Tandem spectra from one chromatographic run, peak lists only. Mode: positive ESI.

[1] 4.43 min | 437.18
- 109.0649; 42
- 123.0805; 42
- 145.1010; 42
- 159.0805; 53
- 199.1116; 37
- 211.1123; 40
- 225.1277; 45
- 227.1074; 42
- 229.1222; 37
- 239.1075; 46
- 241.1228; 42
- 253.1228; 54
- 257.1165; 40
- 267.1386; 48
- 281.1171; 43
- 281.1531; 44
- 283.1325; 38
- 285.1114; 48
- 299.1273; 45
- 309.1115; 40
- 309.1480; 47
- 313.1435; 42
- 327.1227; 63
- 327.1591; 57
- 337.1440; 51
- 345.1332; 42
- 355.1188; 70
- 355.1548; 79
- 359.1512; 39
- 373.1248; 100
- 373.1700; 73
- 383.1503; 45
- 391.1359; 58
- 401.1666; 84
- 419.1331; 90
- 419.1837; 84

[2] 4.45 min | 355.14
- 119.0856; 42
- 123.0804; 35
- 133.1010; 29
- 145.1009; 40
- 157.1013; 32
- 159.1170; 37
- 161.0960; 39
- 163.0753; 30
- 171.1169; 35
- 173.0960; 36
- 175.1119; 34
- 187.1118; 37
- 189.0911; 38
- 191.1066; 29
- 199.1118; 36
- 201.0910; 30
- 201.1272; 32
- 203.1066; 51
- 217.0860; 31
- 217.1223; 59
- 227.1071; 44
- 229.1224; 37
- 231.1014; 56
- 245.1168; 72
- 249.1112; 37
- 263.1272; 51
- 273.1121; 81
- 273.1482; 40
- 277.1071; 30
- 291.1224; 100
- 301.1068; 32
- 301.1435; 30
- 309.1333; 54
- 319.1173; 81
- 319.1540; 44
- 337.1295; 78

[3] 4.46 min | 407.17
- 86.0965; 29
- 120.0807; 25
- 173.0953; 23
- 185.0966; 22
- 189.0909; 22
- 199.1121; 27
- 201.0903; 23
- 211.1117; 27
- 215.1066; 23
- 225.1271; 29
- 227.1075; 31
- 237.1280; 25
- 239.1070; 25
- 241.1229; 27
- 253.1222; 23
- 255.1004; 30
- 255.1381; 29
- 257.1176; 24
- 269.1170; 31
- 283.1340; 28
- 297.1120; 36
- 297.1488; 34
- 301.1075; 23
- 315.1225; 29
- 325.1069; 34
- 325.1435; 45
- 343.1175; 51
- 343.1557; 58
- 353.1379; 28
- 361.1256; 47
- 361.1720; 28
- 371.1114; 27
- 371.1512; 50
- 389.1248; 59
- 389.1701; 56
- 407.1742; 100

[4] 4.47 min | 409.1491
- 86.0964; 27
- 147.0805; 27
- 157.1010; 33
- 161.0964; 30
- 173.0962; 27
- 185.0953; 27
- 187.1117; 29
- 211.1127; 30
- 213.1268; 28
- 215.1070; 30
- 225.1281; 26
- 227.1080; 29
- 229.1226; 32
- 239.1070; 26
- 241.1224; 34
- 243.1375; 27
- 253.1219; 35
- 255.1386; 33
- 257.1172; 39
- 271.1327; 35
- 281.1168; 44
- 285.1119; 31
- 299.1276; 59
- 301.1435; 27
- 303.1232; 30
- 317.1383; 38
- 327.1229; 68
- 327.1598; 39
- 345.1341; 91
- 345.1712; 32
- 363.1451; 49
- 373.1258; 58
- 373.1712; 33
- 391.1364; 91
- 391.1802; 32
- 409.1490; 100

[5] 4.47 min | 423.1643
- 107.0854; 24
- 109.0651; 28
- 120.0806; 26
- 147.0805; 24
- 159.0802; 24
- 173.0965; 27
- 183.1167; 24
- 211.1120; 24
- 215.1075; 29
- 223.1117; 25
- 225.1275; 32
- 227.1077; 24
- 241.1223; 33
- 253.1221; 32
- 267.1375; 27
- 271.1328; 34
- 285.1119; 30
- 295.1326; 41
- 297.1480; 27
- 299.1276; 40
- 313.1064; 26
- 313.1429; 57
- 317.1388; 32
- 323.1279; 30
- 331.1555; 24
- 341.1391; 74
- 345.1346; 25
- 359.1121; 31
- 359.1499; 73
- 369.1314; 29
- 377.1155; 24
- 377.1634; 33
- 387.1440; 67
- 405.1172; 31
- 405.1587; 81
- 423.1673; 100

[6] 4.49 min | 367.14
- 145.1012; 30
- 157.1014; 31
- 161.0959; 37
- 171.1172; 39
- 173.0960; 41
- 185.1322; 28
- 187.1115; 39
- 189.0908; 30
- 199.1119; 33
- 201.0909; 34
- 201.1270; 28
- 203.1064; 30
- 211.1120; 35
- 213.1271; 35
- 215.1069; 53
- 229.1220; 55
- 241.1221; 32
- 243.1013; 44
- 243.1377; 32
- 257.1174; 65
- 259.1330; 35
- 261.1110; 35
- 275.1279; 55
- 285.1119; 69
- 285.1478; 48
- 289.1118; 32
- 303.1225; 100
- 303.1589; 45
- 313.1065; 29
- 321.1338; 61
- 331.1178; 69
- 331.1543; 50
- 335.1232; 72
- 349.1297; 93
- 349.1667; 34
- 367.1390; 99

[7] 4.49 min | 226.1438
- 79.0543; 7
- 81.0705; 3
- 91.0546; 3
- 93.0699; 16
- 95.0858; 3
- 105.0699; 3
- 107.0855; 6
- 121.1011; 31
- 124.0759; 4
- 131.0855; 15
- 138.0913; 4
- 148.1121; 8
- 149.0961; 17
- 152.0705; 2
- 162.0551; 7
- 166.0850; 4
- 166.1227; 100
- 180.1000; 3
- 180.1374; 3
- 180.1745; 5
- 184.0964; 2
- 194.0811; 3
- 208.0972; 3
- 208.1331; 57
- 208.1692; 2
- 226.1431; 52

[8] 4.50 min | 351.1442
- 119.0859; 17
- 143.0859; 15
- 145.1012; 17
- 157.1017; 25
- 159.1172; 16
- 171.1171; 27
- 173.0961; 25
- 175.0756; 16
- 185.0964; 17
- 187.1119; 21
- 189.0910; 18
- 199.1118; 26
- 201.1275; 18
- 203.1066; 21
- 213.1273; 18
- 215.1069; 18
- 217.1222; 25
- 227.1063; 31
- 231.1377; 18
- 241.1226; 40
- 243.1379; 21
- 245.1166; 34
- 259.1321; 37
- 269.1171; 37
- 269.1530; 17
- 273.1123; 21
- 287.1275; 62
- 287.1636; 24
- 291.1232; 17
- 297.1117; 15
- 305.1384; 49
- 315.1224; 39
- 315.1588; 22
- 333.1345; 69
- 333.1732; 23
- 351.1450; 100

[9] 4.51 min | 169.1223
- 81.0700; 3
- 83.0856; 4
- 93.0700; 2
- 107.0856; 2
- 109.0647; 3
- 109.1012; 63
- 111.0804; 100
- 123.0804; 3
- 123.1167; 2
- 127.1117; 98
- 151.1117; 3
- 169.1223; 23

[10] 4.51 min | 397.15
- 109.0648; 32
- 123.0802; 36
- 157.1014; 33
- 161.0960; 32
- 171.1167; 34
- 173.0959; 41
- 187.1116; 31
- 189.0913; 38
- 199.1115; 40
- 203.1068; 32
- 217.0865; 32
- 217.1220; 38
- 227.1066; 43
- 229.1227; 38
- 231.1013; 39
- 241.1229; 56
- 243.1376; 39
- 245.1172; 54
- 255.1005; 33
- 259.1327; 49
- 269.1173; 56
- 271.1330; 39
- 273.1121; 44
- 287.1275; 70
- 297.1121; 44
- 301.1067; 32
- 305.1384; 48
- 315.1221; 99
- 315.1580; 39
- 319.1175; 35
- 333.1337; 99
- 343.1178; 42
- 351.1453; 48
- 361.1287; 97
- 361.1658; 42
- 379.1366; 100

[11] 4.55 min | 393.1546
- 86.0965; 19
- 107.0855; 20
- 109.0650; 18
- 120.0809; 44
- 145.1011; 20
- 157.1011; 21
- 169.1012; 19
- 171.1170; 23
- 173.0960; 24
- 183.1171; 19
- 199.1117; 25
- 201.0904; 18
- 209.1327; 19
- 213.0908; 18
- 213.1265; 22
- 215.1062; 19
- 223.1125; 20
- 227.1071; 27
- 234.1238; 24
- 241.1222; 31
- 255.1027; 18
- 255.1372; 27
- 267.1383; 19
- 269.1171; 29
- 283.1327; 39
- 285.1480; 21
- 287.1272; 25
- 301.1434; 34
- 311.1273; 45
- 315.1237; 20
- 329.1386; 70
- 347.1508; 37
- 357.1342; 47
- 375.1440; 67
- 375.1845; 24
- 393.1554; 100

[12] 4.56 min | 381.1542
- 157.1013; 32
- 171.1165; 32
- 173.0962; 28
- 177.0914; 25
- 183.1166; 27
- 187.1115; 29
- 189.0910; 27
- 199.1117; 29
- 201.0908; 25
- 201.1279; 26
- 211.1114; 30
- 213.1272; 27
- 215.1069; 37
- 217.1231; 25
- 225.1280; 28
- 227.1069; 31
- 229.1217; 39
- 243.1011; 28
- 243.1378; 40
- 253.1227; 35
- 255.1380; 34
- 257.1175; 46
- 271.1327; 55
- 275.1274; 36
- 281.1169; 25
- 289.1432; 42
- 299.1275; 77
- 299.1636; 25
- 303.1233; 32
- 317.1023; 28
- 317.1385; 92
- 327.1227; 36
- 335.1497; 43
- 345.1340; 77
- 363.1452; 100
- 381.1548; 78

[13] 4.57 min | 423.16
- 86.0964; 23
- 95.0492; 23
- 109.0649; 25
- 147.0807; 22
- 173.0957; 26
- 183.1172; 22
- 197.1321; 22
- 211.1121; 26
- 213.1273; 23
- 215.1074; 23
- 225.1267; 25
- 227.1076; 25
- 229.1226; 24
- 239.1074; 30
- 241.1230; 25
- 253.1229; 27
- 267.1381; 27
- 271.1324; 24
- 285.1129; 26
- 285.1464; 25
- 295.1324; 42
- 299.1272; 38
- 313.1065; 28
- 313.1431; 46
- 323.1276; 25
- 331.1538; 28
- 341.1386; 64
- 341.1755; 23
- 345.1347; 24
- 359.1124; 22
- 359.1493; 72
- 369.1326; 24
- 377.1639; 33
- 387.1437; 56
- 405.1572; 72
- 423.1657; 100

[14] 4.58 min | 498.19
- 86.0965; 2
- 95.0490; 2
- 105.0699; 3
- 107.0854; 3
- 109.0649; 3
- 119.0855; 2
- 125.0596; 2
- 139.0757; 2
- 143.0850; 2
- 149.0601; 2
- 149.0968; 2
- 161.0971; 2
- 165.0913; 2
- 189.0914; 2
- 227.1072; 3
- 269.1151; 2
- 311.1281; 2
- 321.1465; 2
- 325.1095; 2
- 330.1240; 3
- 393.1776; 2
- 394.1745; 2
- 399.1424; 3
- 408.1916; 2
- 417.1536; 6
- 418.1786; 9
- 436.1870; 41
- 437.1745; 2
- 438.1656; 2
- 445.1477; 3
- 447.3499; 11
- 454.1975; 38
- 462.1660; 15
- 463.1586; 7
- 480.1761; 58
- 498.1862; 100

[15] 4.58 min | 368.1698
- 109.0648; 26
- 119.0855; 28
- 133.1012; 28
- 145.1011; 30
- 157.1013; 32
- 159.1168; 27
- 161.0962; 41
- 173.0962; 31
- 187.1113; 28
- 199.1120; 44
- 201.0912; 30
- 203.1068; 35
- 205.0862; 27
- 217.0862; 27
- 217.1221; 37
- 227.1075; 35
- 231.1017; 40
- 231.1382; 30
- 241.1225; 49
- 243.1377; 33
- 245.1173; 44
- 259.0958; 30
- 259.1329; 66
- 263.1263; 29
- 269.1170; 33
- 273.1118; 31
- 277.1092; 26
- 277.1413; 32
- 287.1273; 85
- 291.1227; 36
- 305.1015; 31
- 305.1381; 100
- 315.1220; 42
- 323.1497; 36
- 333.1333; 79
- 351.1445; 92

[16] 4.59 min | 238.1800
- 79.0544; 2
- 81.0700; 5
- 84.0809; 2
- 91.0542; 2
- 93.0699; 6
- 95.0855; 4
- 99.0440; 2
- 105.0699; 9
- 107.0855; 14
- 109.0649; 2
- 119.0856; 57
- 120.0808; 7
- 121.1012; 5
- 123.0804; 3
- 124.0757; 2
- 124.1120; 4
- 133.1012; 13
- 135.0804; 2
- 147.0803; 3
- 147.1168; 3
- 151.0751; 1
- 153.0913; 3
- 159.1170; 6
- 161.0962; 3
- 161.1326; 45
- 165.0910; 6
- 175.1482; 13
- 179.1069; 2
- 185.1328; 3
- 192.1010; 3
- 203.1431; 5
- 220.0965; 2
- 220.1321; 1
- 220.1693; 2
- 221.1541; 5
- 238.1802; 100

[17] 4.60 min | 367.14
- 119.0857; 20
- 143.0856; 20
- 145.1012; 19
- 157.1013; 19
- 171.1167; 22
- 173.0960; 20
- 177.0907; 18
- 187.1119; 22
- 189.0909; 18
- 199.1120; 19
- 201.0911; 20
- 203.1069; 18
- 211.1120; 18
- 213.1273; 20
- 215.1069; 34
- 229.1224; 33
- 231.1376; 18
- 241.1219; 20
- 243.1008; 22
- 243.1378; 23
- 257.1173; 45
- 257.1537; 20
- 259.1328; 19
- 261.1117; 23
- 275.1279; 32
- 285.1121; 41
- 285.1480; 29
- 289.1077; 18
- 303.1226; 58
- 303.1588; 32
- 321.1335; 40
- 331.1180; 38
- 331.1545; 34
- 349.1292; 57
- 349.1675; 27
- 367.1382; 100

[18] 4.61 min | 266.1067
- 134.0460; 4
- 165.0229; 2
- 182.0495; 100
- 194.0494; 3
- 231.0699; 8
- 248.0963; 18
- 266.1068; 55

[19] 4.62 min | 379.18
- 119.0854; 23
- 145.1014; 26
- 157.1014; 24
- 159.0806; 26
- 171.1169; 24
- 173.0962; 31
- 183.1166; 28
- 185.0961; 24
- 187.1116; 27
- 199.1117; 29
- 211.1121; 25
- 213.0918; 25
- 213.1274; 31
- 225.1277; 30
- 227.1072; 39
- 241.1221; 40
- 243.1373; 31
- 245.1166; 28
- 255.1017; 30
- 255.1372; 27
- 269.1173; 48
- 269.1537; 34
- 271.1324; 30
- 273.1125; 34
- 287.1279; 49
- 297.1116; 35
- 297.1486; 38
- 301.1067; 25
- 315.1226; 63
- 315.1588; 58
- 333.1343; 60
- 343.1186; 44
- 343.1555; 44
- 361.1299; 72
- 361.1684; 55
- 379.1817; 100

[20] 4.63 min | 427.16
- 83.0492; 35
- 95.0491; 36
- 109.0649; 44
- 119.0856; 35
- 133.1016; 32
- 135.0805; 35
- 137.0594; 32
- 157.1006; 37
- 161.0968; 32
- 173.0957; 42
- 177.0910; 34
- 185.0966; 32
- 187.1115; 33
- 189.0909; 33
- 199.1115; 38
- 213.1273; 38
- 215.1071; 36
- 227.1076; 35
- 243.1014; 33
- 255.1376; 32
- 257.1175; 43
- 271.1331; 48
- 283.1327; 34
- 285.1118; 41
- 299.1273; 53
- 303.1209; 49
- 317.1381; 54
- 327.1227; 56
- 327.1595; 39
- 331.1171; 32
- 345.1337; 100
- 363.1451; 89
- 373.1245; 59
- 373.1703; 36
- 391.1364; 99
- 409.1484; 64

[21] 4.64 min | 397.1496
- 109.0647; 38
- 157.1013; 38
- 159.1169; 38
- 161.0960; 43
- 173.0965; 43
- 187.1121; 36
- 199.1116; 39
- 203.1068; 38
- 213.1274; 37
- 215.1071; 42
- 217.1219; 36
- 219.1011; 36
- 227.1073; 53
- 229.1223; 43
- 241.1228; 49
- 243.1380; 44
- 245.1171; 49
- 259.1323; 40
- 269.1172; 53
- 271.1325; 40
- 273.1123; 60
- 287.1274; 81
- 291.1226; 35
- 297.1116; 36
- 305.1385; 48
- 315.1223; 94
- 315.1590; 49
- 319.1178; 38
- 333.1337; 100
- 343.1191; 45
- 343.1523; 44
- 351.1429; 66
- 361.1288; 79
- 361.1658; 48
- 379.1357; 86
- 379.1778; 45

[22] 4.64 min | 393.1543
- 120.0810; 16
- 145.1011; 16
- 157.1013; 18
- 171.1163; 16
- 173.0957; 16
- 177.0909; 17
- 187.1116; 15
- 189.0913; 15
- 195.1169; 17
- 211.1127; 17
- 213.0916; 18
- 213.1274; 19
- 223.1124; 15
- 225.1279; 16
- 227.1069; 16
- 237.1282; 19
- 241.1223; 32
- 255.1378; 26
- 259.1334; 17
- 269.1178; 20
- 283.1326; 41
- 285.1482; 17
- 287.1280; 24
- 301.1436; 30
- 311.1274; 37
- 315.1231; 16
- 329.1388; 61
- 329.1753; 16
- 333.1346; 18
- 339.1230; 17
- 347.1506; 37
- 357.1338; 41
- 357.1710; 20
- 375.1432; 65
- 375.1836; 17
- 393.1557; 100

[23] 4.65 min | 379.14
- 145.1013; 18
- 157.1013; 19
- 171.1169; 20
- 173.0961; 22
- 185.0963; 18
- 187.1119; 18
- 199.1114; 22
- 203.1067; 17
- 211.1115; 18
- 213.1270; 18
- 223.1124; 18
- 225.1280; 19
- 227.1070; 22
- 229.1220; 20
- 241.1223; 28
- 243.1378; 18
- 255.1020; 22
- 255.1373; 21
- 259.1326; 18
- 269.1172; 33
- 269.1531; 25
- 271.1330; 21
- 273.1126; 24
- 287.1281; 32
- 297.1119; 31
- 297.1486; 35
- 315.1223; 51
- 315.1587; 35
- 325.1436; 17
- 333.1336; 40
- 333.1709; 19
- 343.1181; 37
- 343.1554; 35
- 361.1297; 56
- 361.1674; 44
- 379.1388; 100

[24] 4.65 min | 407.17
- 86.0964; 30
- 105.0697; 17
- 107.0856; 16
- 109.0647; 21
- 159.0804; 17
- 171.1169; 18
- 173.0962; 20
- 183.1166; 16
- 199.1119; 21
- 211.1129; 17
- 213.1279; 18
- 215.1059; 16
- 223.1125; 20
- 225.1281; 17
- 227.1074; 20
- 241.1225; 21
- 255.1023; 18
- 255.1375; 27
- 269.1170; 26
- 279.1378; 19
- 283.1328; 26
- 297.1124; 24
- 297.1486; 25
- 301.1433; 20
- 315.1219; 22
- 315.1589; 20
- 325.1437; 39
- 343.1180; 30
- 343.1560; 46
- 347.1544; 17
- 361.1274; 23
- 361.1667; 27
- 371.1524; 37
- 389.1228; 37
- 389.1652; 60
- 407.1740; 100

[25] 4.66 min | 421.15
- 86.0963; 16
- 145.1012; 12
- 157.1013; 13
- 183.1168; 13
- 187.1115; 17
- 195.1173; 12
- 199.1118; 16
- 211.1131; 14
- 223.1126; 15
- 225.1281; 14
- 227.1074; 15
- 237.1282; 15
- 241.1221; 18
- 253.1219; 13
- 255.1387; 14
- 257.1177; 13
- 267.1381; 14
- 269.1165; 16
- 283.1329; 18
- 297.1487; 14
- 311.1275; 26
- 311.1641; 15
- 313.1428; 14
- 329.1388; 18
- 339.1291; 19
- 339.1578; 22
- 343.1549; 13
- 357.1336; 35
- 357.1711; 28
- 367.1555; 15
- 375.1422; 25
- 385.1205; 17
- 385.1702; 26
- 403.1327; 36
- 403.1867; 30
- 421.1439; 100

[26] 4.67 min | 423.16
- 95.0494; 28
- 107.0857; 33
- 109.0650; 33
- 119.0855; 29
- 159.0804; 36
- 173.0962; 33
- 199.1121; 30
- 211.1130; 31
- 215.1076; 29
- 225.1281; 37
- 227.1072; 28
- 241.1227; 33
- 243.1377; 28
- 253.1227; 42
- 257.1163; 31
- 267.1030; 30
- 267.1346; 29
- 269.1530; 29
- 271.1330; 30
- 281.1158; 31
- 295.1319; 42
- 299.1271; 49
- 313.1421; 54
- 317.1393; 28
- 323.1273; 32
- 331.1166; 31
- 331.1542; 36
- 341.1388; 80
- 345.1324; 30
- 359.1129; 28
- 359.1495; 100
- 369.1316; 37
- 377.1623; 46
- 387.1423; 78
- 405.1548; 93
- 423.1653; 100

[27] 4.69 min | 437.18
- 83.0492; 45
- 86.0965; 53
- 109.0647; 45
- 119.0856; 43
- 135.0808; 52
- 159.0804; 39
- 173.0954; 46
- 177.0917; 41
- 184.0734; 81
- 201.0915; 46
- 241.1219; 46
- 253.1224; 42
- 255.1373; 41
- 257.1162; 41
- 267.1379; 63
- 269.1158; 40
- 283.1326; 44
- 295.1317; 45
- 299.1280; 49
- 309.1479; 52
- 313.1065; 42
- 313.1441; 42
- 327.1290; 58
- 327.1540; 60
- 337.1436; 50
- 345.1334; 57
- 355.1190; 59
- 355.1535; 73
- 373.1230; 89
- 373.1700; 82
- 383.1503; 47
- 391.1346; 48
- 401.1219; 44
- 401.1641; 89
- 419.1308; 60
- 419.1790; 100

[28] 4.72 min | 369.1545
- 83.0493; 29
- 109.0648; 32
- 135.0805; 29
- 145.1012; 31
- 157.1011; 32
- 161.0963; 29
- 171.1168; 33
- 173.0965; 30
- 177.0911; 28
- 187.1114; 33
- 189.0908; 40
- 191.1064; 32
- 199.1119; 39
- 203.1068; 38
- 213.1276; 28
- 217.1228; 43
- 220.1332; 28
- 227.1073; 40
- 231.1015; 30
- 231.1378; 32
- 241.1228; 54
- 243.1378; 38
- 245.1171; 52
- 259.1327; 59
- 263.1279; 33
- 269.1180; 29
- 273.1119; 30
- 277.1434; 33
- 287.1272; 98
- 291.1223; 31
- 305.1017; 28
- 305.1378; 100
- 315.1218; 43
- 323.1497; 49
- 333.1333; 76
- 351.1443; 99

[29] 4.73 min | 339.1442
- 107.0854; 23
- 109.0648; 23
- 119.0855; 29
- 133.1012; 27
- 135.0804; 24
- 145.1012; 31
- 157.1013; 27
- 159.0804; 23
- 159.1170; 33
- 161.0961; 29
- 173.0959; 39
- 177.0911; 26
- 187.1117; 43
- 189.1274; 23
- 191.1066; 27
- 201.0905; 24
- 201.1271; 28
- 205.1215; 24
- 215.1069; 48
- 219.1010; 26
- 229.1225; 60
- 231.1380; 30
- 233.1169; 40
- 243.1010; 24
- 247.1329; 37
- 257.1172; 59
- 257.1533; 22
- 261.1125; 37
- 275.1280; 89
- 285.1122; 24
- 293.1387; 50
- 303.1228; 68
- 303.1590; 33
- 321.1341; 77
- 321.1706; 30
- 339.1438; 100

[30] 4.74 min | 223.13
- 83.0491; 4
- 85.0285; 26
- 93.0698; 11
- 95.0855; 4
- 105.0700; 4
- 107.0855; 10
- 109.0647; 4
- 109.1011; 4
- 119.0855; 10
- 121.0650; 5
- 121.1012; 22
- 123.0804; 4
- 125.0598; 7
- 131.0855; 5
- 135.0804; 7
- 135.1166; 5
- 137.0961; 4
- 139.0753; 4
- 145.1011; 8
- 147.0804; 5
- 149.0962; 7
- 159.0807; 3
- 159.1167; 7
- 161.0962; 4
- 163.0754; 6
- 163.1118; 31
- 165.0911; 7
- 167.0703; 12
- 177.0910; 12
- 177.1271; 7
- 179.1064; 5
- 181.1224; 10
- 187.1117; 4
- 205.0836; 5
- 205.1220; 19
- 223.1327; 100

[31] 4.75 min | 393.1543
- 107.0856; 18
- 119.0853; 20
- 147.0806; 17
- 157.1011; 17
- 171.1172; 17
- 173.0965; 20
- 187.1119; 19
- 199.1112; 22
- 201.0907; 18
- 211.1120; 18
- 213.0917; 17
- 225.1273; 22
- 227.1072; 20
- 229.1217; 19
- 239.1423; 16
- 241.1229; 28
- 255.1382; 28
- 265.1219; 17
- 269.1174; 25
- 283.0703; 18
- 283.1325; 39
- 287.1277; 25
- 301.1434; 33
- 311.1275; 37
- 311.1636; 17
- 315.0905; 18
- 329.1385; 58
- 333.1367; 16
- 343.0915; 21
- 347.1496; 38
- 357.1337; 44
- 357.1713; 21
- 361.1006; 36
- 375.1441; 64
- 375.1841; 19
- 393.1543; 100

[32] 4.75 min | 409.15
- 157.1013; 38
- 173.0961; 34
- 177.0907; 31
- 199.1114; 33
- 201.0908; 31
- 211.1122; 45
- 213.1271; 35
- 225.1276; 42
- 227.1079; 31
- 229.1222; 40
- 239.1073; 30
- 241.1227; 34
- 243.1003; 33
- 243.1377; 32
- 253.1222; 42
- 255.1376; 36
- 257.1164; 40
- 271.1328; 39
- 281.1169; 32
- 285.1117; 42
- 285.1482; 32
- 299.1273; 66
- 299.1634; 35
- 303.1224; 34
- 317.1384; 50
- 327.1227; 67
- 327.1591; 56
- 331.1189; 33
- 345.1339; 100
- 345.1704; 47
- 355.1551; 39
- 363.1440; 63
- 373.1276; 68
- 373.1667; 50
- 391.1347; 100
- 391.1866; 50

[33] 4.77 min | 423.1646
- 95.0489; 21
- 109.0648; 23
- 119.0855; 23
- 147.0804; 21
- 159.0812; 21
- 171.1172; 25
- 177.0915; 22
- 183.1164; 25
- 187.1117; 21
- 189.0904; 21
- 211.1116; 27
- 225.1269; 26
- 227.1070; 22
- 229.1229; 28
- 241.1232; 25
- 253.1232; 27
- 255.1375; 22
- 267.1379; 26
- 269.1522; 27
- 271.1325; 31
- 285.1479; 24
- 295.1321; 35
- 297.1484; 26
- 299.1275; 34
- 313.1427; 52
- 317.1388; 23
- 323.1272; 31
- 331.1551; 25
- 341.1385; 61
- 341.1762; 23
- 359.1493; 73
- 369.1307; 31
- 377.1616; 33
- 387.1423; 54
- 405.1545; 84
- 423.1646; 100

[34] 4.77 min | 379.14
- 86.0965; 62
- 157.1011; 31
- 171.1168; 32
- 173.0962; 22
- 183.1168; 31
- 185.1646; 25
- 186.1684; 25
- 199.1120; 30
- 211.1119; 25
- 213.1272; 24
- 215.1071; 26
- 225.1276; 27
- 227.1073; 36
- 229.1220; 22
- 241.1220; 34
- 243.1378; 22
- 245.1168; 24
- 255.1000; 21
- 255.1385; 28
- 269.1172; 39
- 269.1534; 33
- 271.1332; 23
- 273.1124; 31
- 287.1277; 42
- 297.1119; 39
- 297.1482; 38
- 315.1225; 58
- 315.1589; 52
- 325.1434; 22
- 333.1336; 56
- 333.1708; 30
- 343.1177; 34
- 343.1548; 49
- 361.1289; 62
- 361.1678; 50
- 379.1378; 100

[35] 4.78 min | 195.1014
- 85.1012; 9
- 107.0854; 10
- 121.1012; 4
- 122.0962; 3
- 125.0961; 21
- 135.0804; 7
- 149.0962; 8
- 153.0910; 100
- 155.0703; 4
- 177.0906; 4
- 195.1016; 23

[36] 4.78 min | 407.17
- 83.0493; 21
- 95.0491; 20
- 107.0855; 20
- 119.0859; 20
- 120.0809; 22
- 145.1012; 19
- 157.1012; 22
- 159.0806; 19
- 183.1167; 23
- 215.1064; 21
- 227.1073; 25
- 239.1075; 20
- 241.1215; 26
- 251.1438; 20
- 255.1376; 34
- 269.1176; 24
- 269.1529; 20
- 279.1376; 21
- 283.1326; 32
- 297.1125; 22
- 297.1487; 38
- 299.1638; 20
- 301.1431; 20
- 315.1221; 27
- 315.1592; 25
- 325.1436; 55
- 329.1395; 19
- 343.1180; 37
- 343.1547; 61
- 347.1962; 32
- 361.1263; 25
- 361.1662; 31
- 371.1499; 42
- 389.1136; 36
- 389.1633; 61
- 407.1715; 100

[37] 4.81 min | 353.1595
- 109.0646; 31
- 145.1010; 31
- 157.1010; 35
- 159.1167; 35
- 161.0960; 34
- 171.1169; 39
- 173.0963; 39
- 173.1327; 36
- 177.0910; 31
- 187.1116; 43
- 189.0906; 30
- 199.1116; 30
- 201.0912; 42
- 201.1275; 32
- 215.1067; 62
- 217.1221; 49
- 229.1225; 59
- 233.1164; 32
- 243.1014; 42
- 243.1376; 63
- 247.1322; 41
- 261.1108; 48
- 261.1482; 33
- 267.1851; 60
- 271.1329; 66
- 275.1279; 37
- 289.1071; 100
- 289.1432; 93
- 299.1273; 38
- 307.1172; 47
- 307.1542; 48
- 317.1018; 30
- 317.1385; 88
- 335.1126; 60
- 335.1500; 83
- 353.1596; 89

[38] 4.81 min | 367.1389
- 133.1014; 29
- 145.1011; 30
- 157.1013; 34
- 159.1168; 31
- 161.0963; 27
- 171.1168; 38
- 173.0963; 34
- 183.1167; 25
- 185.1324; 30
- 187.1118; 39
- 199.1120; 35
- 201.0909; 26
- 211.1118; 28
- 213.1273; 35
- 215.1067; 41
- 217.1221; 32
- 229.1223; 51
- 243.1016; 34
- 243.1380; 35
- 257.1172; 62
- 257.1531; 38
- 259.1328; 30
- 261.1118; 41
- 275.1278; 62
- 285.1118; 64
- 285.1479; 54
- 289.1433; 29
- 303.1221; 89
- 303.1586; 50
- 313.1427; 33
- 321.1331; 66
- 331.1170; 48
- 331.1540; 50
- 349.1285; 87
- 349.1655; 48
- 367.1373; 100

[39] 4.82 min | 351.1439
- 145.1012; 21
- 157.1013; 25
- 159.0803; 20
- 159.1169; 21
- 161.0962; 20
- 171.1170; 23
- 173.0962; 17
- 183.1168; 19
- 185.0961; 20
- 187.1116; 20
- 189.0914; 17
- 197.1323; 18
- 199.1116; 25
- 203.1066; 23
- 213.1273; 25
- 215.1070; 18
- 217.1221; 25
- 227.1067; 33
- 231.1013; 18
- 231.1376; 21
- 241.1223; 39
- 243.1379; 25
- 245.1172; 27
- 259.1331; 37
- 269.1175; 36
- 269.1531; 20
- 271.1333; 17
- 273.1128; 21
- 287.1279; 54
- 287.1640; 24
- 305.1389; 48
- 315.1226; 39
- 315.1591; 24
- 333.1343; 74
- 333.1719; 25
- 351.1440; 100

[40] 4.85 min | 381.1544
- 109.0648; 27
- 145.1010; 27
- 159.1169; 28
- 161.0962; 33
- 171.1170; 34
- 173.0964; 27
- 183.1170; 33
- 185.1324; 36
- 187.1119; 28
- 189.0911; 31
- 211.1119; 31
- 213.1276; 28
- 215.1067; 40
- 225.1278; 30
- 227.1430; 27
- 229.1221; 47
- 243.1015; 27
- 243.1380; 38
- 253.1234; 33
- 255.1376; 28
- 257.1171; 46
- 271.1326; 59
- 275.1278; 37
- 289.1432; 51
- 299.1273; 80
- 299.1632; 31
- 303.1226; 30
- 317.1382; 100
- 317.1746; 30
- 327.1224; 28
- 335.1497; 58
- 345.1336; 74
- 345.1711; 37
- 363.1450; 94
- 363.1812; 30
- 381.1544; 85

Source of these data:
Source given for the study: environmental samples
Instrument: Q Exactive
This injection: material: seawater dissolved organic matter; method: C18 reverse phase, positive ESI, Q Exactive; latitude and longitude as deposited: 34.85 N, 121.41 W; extract: PPL solid-phase extraction, methanol elution
Title: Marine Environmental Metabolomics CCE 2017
